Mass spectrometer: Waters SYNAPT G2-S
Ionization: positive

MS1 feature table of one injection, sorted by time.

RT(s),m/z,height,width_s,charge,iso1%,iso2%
232,399.250,1.9e2,15,-,-,-
232,120.982,1.5e2,13,-,-,-
234,678.476,2.6e2,19,-,-,-
234,854.170,2.2e2,50,-,-,-
236,306.306,5.9e2,63,-,-,-
236,538.164,5.3e2,18,-,-,-
236,688.199,5.2e2,43,-,-,-
236,836.248,3.5e2,35,-,-,-
236,286.311,3.2e2,24,-,-,-
236,321.130,2.6e2,20,-,-,-
236,344.277,1.1e2,15,-,-,-
238,1131.329,3.9e2,17,-,-,-
238,266.998,2.7e2,26,-,-,-
238,873.262,2.6e2,35,-,-,-
238,327.199,2.1e2,17,-,-,-
238,1059.280,2.1e2,17,-,-,-
241,716.431,2.6e2,48,-,-,-
241,177.113,2.1e2,24,-,-,-
241,445.120,1.6e2,33,-,-,-
241,705.127,1.4e2,24,-,-,-
243,752.231,4.9e2,30,-,-,-
243,430.089,3.9e2,67,-,-,-
243,693.177,3.5e2,35,-,-,-
243,873.273,3.1e2,45,-,-,-
243,196.868,2.0e2,35,-,-,-
243,505.103,1.7e2,61,-,-,-
245,371.228,2.2e2,44,-,-,-
245,409.183,1.8e2,46,-,-,-
245,268.262,1.1e2,19,-,-,-
247,1130.319,8.9e2,37,-,-,-
247,985.279,2.7e2,21,-,-,-
247,710.214,2.6e2,17,-,-,-
247,1021.313,2.5e2,33,-,-,-
247,705.139,2.4e2,21,-,-,-
247,327.381,2.3e2,63,-,-,-
247,333.001,2.2e2,16,-,-,-
247,502.375,2.0e2,17,-,-,-
247,212.842,1.9e2,46,-,-,-
247,360.286,1.0e2,20,-,-,-
249,928.195,2.5e2,20,-,-,-
